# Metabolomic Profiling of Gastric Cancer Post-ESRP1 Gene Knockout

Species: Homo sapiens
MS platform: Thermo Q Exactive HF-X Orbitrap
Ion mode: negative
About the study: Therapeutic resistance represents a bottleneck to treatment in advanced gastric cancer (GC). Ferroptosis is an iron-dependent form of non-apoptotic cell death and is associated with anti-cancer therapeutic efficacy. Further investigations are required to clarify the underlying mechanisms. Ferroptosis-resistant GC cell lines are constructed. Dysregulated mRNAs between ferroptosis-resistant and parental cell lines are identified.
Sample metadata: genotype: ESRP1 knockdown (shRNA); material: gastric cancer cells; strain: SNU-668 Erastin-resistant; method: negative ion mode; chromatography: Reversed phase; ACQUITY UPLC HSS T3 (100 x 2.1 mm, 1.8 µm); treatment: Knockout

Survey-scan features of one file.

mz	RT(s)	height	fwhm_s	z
113.9228	442	1.8e6	16	-
414.7486	442	1.8e6	4	-
298.7444	442	1.7e6	4	-
296.7934	442	1.6e6	5	-
153.9728	442	1.4e6	6	-
272.7563	442	1.3e6	4	-
157.9460	442	1.2e6	6	-
95.9308	442	1.2e6	4	-
136.8798	442	1.0e6	4	-
234.9102	442	1.0e6	5	-
242.8293	442	9.3e5	3	-
344.7836	442	9.3e5	4	-
414.6542	443	3.7e6	4	1
268.7616	443	3.6e6	5	1
130.8603	443	3.1e6	5	-
492.6080	443	2.7e6	3	1
394.6909	443	2.7e6	4	-
400.6824	443	2.7e6	4	-
412.6570	443	2.5e6	3	-
295.7805	443	2.3e6	4	-
429.6776	443	2.2e6	4	-
226.7450	443	2.1e6	4	-
451.7015	443	2.0e6	4	-
490.6108	443	1.9e6	5	-
308.7733	443	1.7e6	5	-
395.6916	443	1.5e6	3	-
453.6995	443	1.5e6	4	-
433.7354	443	1.5e6	4	-
404.6928	443	1.4e6	4	-
280.7733	443	1.4e6	5	-
303.0924	443	1.3e6	5	-
223.8216	443	1.3e6	4	-
335.8191	443	1.3e6	6	-
462.6654	443	1.2e6	2	-
418.7431	443	1.2e6	4	-
157.8994	443	8.2e5	4	-
333.7786	443	8.1e5	4	-
398.6851	443	3.7e6	4	-
208.8425	443	3.3e6	2	-
282.7704	443	3.2e6	6	-
130.9149	443	2.8e6	4	-
226.8698	443	2.4e6	3	-
157.9427	443	2.1e6	5	-
266.7642	443	2.1e6	3	-
397.6886	443	2.0e6	4	-
416.7458	443	1.9e6	4	-
402.7227	443	1.8e6	3	-
418.6486	443	1.8e6	3	-
430.7171	443	1.6e6	3	-
500.6394	443	1.5e6	4	-
474.6421	443	1.5e6	4	-
216.8742	443	1.3e6	7	-
169.9337	443	1.3e6	10	-
125.9120	443	1.3e6	4	-
474.6111	443	1.1e6	4	-
512.6650	443	1.1e6	3	-
402.6955	443	9.4e5	5	-
425.6839	444	3.7e6	5	-
114.9193	444	3.3e6	14	-
331.7815	444	3.1e6	5	-
342.7862	444	3.0e6	5	-
204.8482	444	2.7e6	3	-
407.7178	444	2.6e6	4	-
409.7149	444	2.5e6	4	-
290.8021	444	2.3e6	4	-
330.7852	444	2.3e6	4	-
378.6902	444	2.3e6	5	-
502.6369	444	2.1e6	4	-
438.7066	444	2.1e6	5	-
304.8252	444	1.9e6	6	-
327.7670	444	1.8e6	4	-
420.6885	444	1.7e6	4	-
156.9665	444	1.6e6	7	-
156.9075	444	1.5e6	6	-
359.7766	444	1.5e6	5	-
472.6450	444	1.1e6	3	-
236.9029	444	1.1e6	4	-
394.6640	444	1.0e6	3	-
222.5002	444	7.2e5	5	-
423.6868	444	2.6e6	4	-
334.7548	444	2.6e6	5	-
437.7093	444	1.7e6	4	-
236.7697	444	1.4e6	4	-
510.6686	444	1.4e6	4	-
214.8771	444	1.2e6	14	-
138.9515	444	1.0e6	12	-
488.6131	444	8.5e5	2	-
309.8010	445	3.3e6	5	-
337.7959	445	1.9e6	5	-
352.8150	445	3.5e6	2	1
322.8230	445	3.2e6	3	-
556.7238	445	2.1e6	1	-
471.7595	445	1.9e6	6	-
321.8266	445	1.7e6	6	-
479.7908	445	1.7e6	3	-
324.8204	445	1.5e6	3	-
466.7955	445	3.4e6	4	-
577.7819	445	3.3e6	3	-
567.7529	445	2.4e6	1	-
362.8440	445	2.3e6	5	-
566.7524	445	2.2e6	2	-
574.7839	445	2.0e6	4	-
570.7479	445	1.8e6	2	-
383.8713	445	1.7e6	4	-
569.7501	445	1.4e6	2	-
489.8198	445	1.4e6	2	-
312.8568	445	1.4e6	12	-
332.8520	445	1.3e6	6	-
565.7555	445	1.2e6	2	-
672.7011	445	1.2e6	4	-
674.6989	445	1.0e6	4	-
491.8170	445	9.9e5	4	-
487.8230	445	9.9e5	2	-
680.7327	445	8.8e5	2	-
471.8335	446	3.4e6	4	-
454.8636	446	3.3e6	3	-
584.8125	446	2.8e6	3	-
330.8548	446	2.1e6	5	-
137.9440	446	2.0e6	7	-
251.9252	446	1.5e6	9	-
395.8972	446	1.5e6	3	-
164.9981	446	1.5e6	3	-
92.9588	446	1.5e6	4	-
444.8351	446	1.4e6	4	-
139.9413	446	1.4e6	2	-
575.7852	446	1.4e6	2	-
581.7771	446	1.3e6	2	-
254.9716	446	1.2e6	3	-
385.8687	446	1.1e6	5	-
434.8687	446	9.9e5	2	-
394.9008	446	8.6e5	4	-
445.8358	446	7.8e5	3	-
426.8372	446	7.5e5	3	-
672.7970	446	7.2e5	2	-
341.8845	446	7.2e5	4	-
333.8528	446	6.3e5	3	-
436.8031	446	5.3e5	4	-
104.9588	446	3.8e6	5	1
283.9145	446	3.7e6	4	-
500.9188	446	3.5e6	2	-
587.8113	446	3.5e6	3	-
464.8925	446	3.3e6	3	1
596.8389	446	3.2e6	3	-
114.9876	446	3.0e6	4	-
462.8954	446	2.9e6	2	-
452.8663	446	2.6e6	3	-
485.8568	446	2.2e6	3	1
502.9168	446	2.2e6	2	1
594.8412	446	2.2e6	2	-
597.8400	446	2.2e6	2	-
494.8852	446	2.2e6	2	1
291.9463	446	2.2e6	2	-
598.8366	446	2.1e6	2	-
290.9500	446	2.0e6	3	-
393.8999	446	1.9e6	3	-
463.8959	446	1.8e6	2	-
455.8647	446	1.7e6	3	-
578.8732	446	1.7e6	2	1
340.8835	446	1.7e6	3	-
456.8612	446	1.5e6	4	-
568.8440	446	1.5e6	2	-
453.8676	446	1.5e6	3	-
155.9780	446	1.5e6	2	-
595.8425	446	1.4e6	2	-
472.9238	446	1.3e6	2	-
340.9458	446	1.2e6	2	-
253.9223	446	1.1e6	4	-
403.9289	446	1.0e6	2	-
701.7925	446	8.5e5	2	-
457.8624	446	7.6e5	2	-
436.8655	446	7.1e5	2	-
690.7623	446	6.9e5	2	-
150.9117	446	4.9e5	3	-
163.0009	447	3.3e6	5	-
173.0298	447	3.1e6	3	-
501.9201	447	1.9e6	2	-
330.9171	447	1.5e6	3	-
338.8863	447	1.4e6	4	-
218.9339	447	1.3e6	8	-
254.8218	447	1.2e6	3	-
332.9145	447	1.2e6	2	-
322.8855	447	1.2e6	4	-
128.9585	447	1.2e6	2	-
604.8700	447	1.0e6	2	-
102.9876	447	9.7e5	2	-
702.7895	447	8.6e5	2	-
540.8186	447	6.9e5	2	-
216.9366	447	3.0e6	6	-
226.9656	447	1.9e6	2	-
320.8883	447	1.4e6	4	-
135.0059	447	1.4e6	5	-
118.9297	447	7.5e5	6	-
528.7937	447	5.5e5	3	-
238.9292	447	5.1e5	2	-
159.8443	448	3.8e6	3	-
165.8364	448	2.4e6	6	-
225.9066	448	2.4e6	4	-
138.8910	448	1.0e6	4	-
242.8048	448	8.2e5	5	-
276.8225	448	6.3e5	3	-
268.7908	448	2.2e6	3	-
189.8612	448	2.1e6	3	-
191.8575	448	1.8e6	3	-
270.7874	448	1.5e6	4	-
266.7938	448	1.5e6	3	-
310.8597	448	1.4e6	8	-
304.8251	448	1.3e6	7	-
167.8339	448	9.6e5	3	-
218.8713	448	9.3e5	8	-
272.7839	448	8.8e5	3	-
314.8541	448	7.7e5	7	-
174.8281	449	2.6e6	4	-
444.7403	449	2.3e6	6	-
340.7889	449	2.0e6	4	1
443.7443	449	1.5e6	3	-
193.8535	449	8.6e5	4	-
315.7923	449	7.8e5	5	-
278.8192	449	7.7e5	3	-
398.7481	449	6.8e5	6	-
332.7575	449	6.8e5	9	-
270.8759	449	6.5e5	12	-
337.7961	449	5.5e5	3	-
314.7916	449	1.9e6	6	-
303.7664	449	1.6e6	6	-
440.7462	449	1.1e6	4	-
364.7981	449	8.8e5	7	-
150.9530	449	8.3e5	9	-
210.9022	449	7.9e5	12	-
448.7354	449	7.3e5	5	-
91.0192	449	7.3e5	8	-
447.7386	449	6.8e5	3	-
337.8163	449	6.7e5	5	-
469.7626	449	6.4e5	5	-
434.7114	449	5.4e5	4	-
157.9436	449	5.3e5	8	-
376.8244	449	5.0e5	3	-
414.7217	449	4.5e5	4	-
308.8001	450	2.6e6	6	-
302.8280	450	2.0e6	8	1
292.7993	450	1.8e6	9	-
258.7617	450	1.0e6	4	-
290.8021	450	9.6e5	9	-
336.7950	450	9.1e5	5	-
176.8252	450	9.0e5	4	-
268.8788	450	8.7e5	8	-
258.8499	450	8.7e5	10	-
339.8131	450	7.9e5	3	-
374.8271	450	7.3e5	6	-
316.7887	450	6.8e5	4	-
426.6800	450	6.2e5	4	-
206.8454	450	6.1e5	7	-
326.7662	450	5.7e5	2	-
404.7195	450	5.4e5	5	-
306.7763	450	5.3e5	7	-
362.8011	450	5.3e5	7	-
404.6931	450	5.2e5	5	-
335.8191	450	5.0e5	8	-
347.8449	450	4.3e5	5	-
304.7626	450	2.7e6	7	-
298.7713	450	2.0e6	7	-
301.7691	450	1.6e6	7	-
313.7952	450	1.6e6	4	-
260.8470	450	1.1e6	11	-
229.8066	450	9.6e5	8	-
388.7192	450	8.2e5	5	-
299.7720	450	7.8e5	5	-
260.7586	450	7.7e5	5	-
406.7171	450	7.3e5	3	-
329.7845	450	6.8e5	6	-
366.7955	450	6.8e5	7	-
262.7555	450	5.3e5	4	-
331.7611	450	5.2e5	6	-
354.6815	450	5.2e5	5	-
204.8484	450	4.9e5	4	-
303.0929	450	4.6e5	11	-
230.8031	451	1.4e6	8	-
330.7602	451	1.3e6	8	-
265.8542	451	1.2e6	8	-
206.7885	451	1.1e6	8	-
305.7634	451	9.5e5	6	-
310.7704	451	8.8e5	5	-
327.7874	451	8.1e5	7	-
396.7506	451	7.1e5	5	-
157.8705	451	6.7e5	9	-
396.6881	451	4.8e5	2	-
288.8194	451	4.6e5	3	-
402.6963	451	3.3e5	7	-
206.9078	451	2.6e6	18	1
324.7257	451	1.9e6	7	1
294.7962	451	1.6e6	8	1
328.7632	451	1.4e6	6	-
252.8152	451	9.1e5	7	-
308.7735	451	7.9e5	7	-
376.6930	451	7.2e5	5	-
424.6828	451	6.8e5	6	-
112.8950	451	5.5e5	4	-
223.8152	452	2.4e6	8	-
251.8307	452	2.2e6	9	-
319.7352	452	2.1e6	7	-
260.8633	452	1.9e6	9	-
282.7703	452	1.9e6	10	-
316.7372	452	1.7e6	8	-
306.7599	452	1.2e6	5	-
286.8815	452	1.1e6	9	-
345.7532	452	9.7e5	4	-
378.6900	452	9.5e5	7	-
300.7417	452	7.7e5	8	-
140.8871	452	7.5e5	14	-
280.7733	452	7.5e5	7	-
240.7893	452	7.4e5	7	-
356.7667	452	5.9e5	6	-
302.7390	452	5.7e5	7	-
390.7163	452	5.4e5	8	-
155.9479	452	5.3e5	5	-
166.9235	452	5.2e5	10	-
262.8441	452	5.0e5	5	-
382.6843	452	3.2e5	6	-
136.8907	452	3.0e6	12	-
253.8279	452	1.7e6	9	-
144.8688	452	1.6e6	9	-
284.7675	452	1.5e6	9	-
323.7296	452	1.5e6	6	-
380.6873	452	1.1e6	4	-
288.8786	452	9.8e5	7	-
286.7647	452	9.2e5	8	-
394.6643	452	7.6e5	4	-
317.7379	452	7.5e5	7	-
349.7476	452	6.8e5	6	-
250.8344	452	6.2e5	5	-
293.8001	452	4.9e5	8	-
208.7859	452	4.4e5	7	-
279.9290	452	4.1e5	5	-
132.8571	452	4.0e5	10	-
472.6129	452	3.7e5	4	-
180.8797	452	3.6e5	2	-
227.8095	453	2.6e6	10	-
160.8030	453	1.2e6	11	-
347.7505	453	1.0e6	7	-
326.7232	453	6.5e5	6	-
160.8333	453	5.8e5	2	-
132.8992	453	4.9e5	11	-
406.6903	453	3.9e5	3	-
159.9112	453	3.8e5	6	-
186.9240	453	2.7e6	10	-
249.8336	453	1.7e6	10	-
146.8658	453	1.5e6	12	-
160.8780	453	1.2e6	11	-
248.8209	453	1.1e6	8	-
298.7443	453	1.0e6	7	-
196.8789	453	9.0e5	11	-
176.8855	453	8.9e5	9	-
354.7696	453	5.9e5	6	-
209.9545	453	4.2e5	4	-
274.8332	453	3.8e5	5	-
224.8049	453	3.5e5	5	-
110.8979	454	2.1e6	21	-
134.8640	454	1.4e6	13	-
151.8732	454	1.0e6	12	-
198.8761	454	9.9e5	10	-
178.8826	454	9.2e5	6	-
204.7910	454	7.3e5	9	-
148.8628	454	7.0e5	8	-
150.8860	454	6.9e5	6	-
254.8390	454	5.7e5	9	-
233.9270	454	3.2e5	4	-
164.9982	454	3.0e5	2	-
108.9009	454	3.0e6	11	-
154.8976	454	2.2e6	12	1
285.7681	454	4.7e5	7	-
158.9193	454	3.7e5	10	-
132.8669	455	2.5e6	13	-
250.8181	455	1.4e6	9	-
135.8938	455	8.8e5	17	-
152.8829	455	6.0e5	15	-
242.7863	455	5.4e5	7	-
283.7713	455	4.0e5	9	-
296.7470	455	3.9e5	3	-
197.8162	455	4.3e5	6	-
193.9589	455	3.7e5	10	-
175.8390	456	6.9e5	8	-
238.7920	456	4.7e5	7	-
200.8732	456	4.3e5	9	-
168.8536	456	4.1e5	6	-
181.9167	456	3.4e5	11	-
166.8566	456	3.2e5	4	-
154.8679	456	2.3e6	13	-
156.8649	456	1.4e6	11	-
176.8358	456	1.4e6	12	-
278.9073	456	3.7e5	5	-
197.7963	457	5.7e5	6	-
254.8284	457	4.1e5	7	-
178.8331	457	3.7e5	5	-
303.8290	457	3.0e5	7	-
197.7582	457	1.1e6	15	-
182.8844	457	4.1e5	8	-
338.8865	457	3.2e5	5	-
173.8419	457	7.7e5	9	-
136.8620	457	7.0e5	12	-
152.8711	457	6.7e5	10	-
337.8162	457	3.8e5	4	-
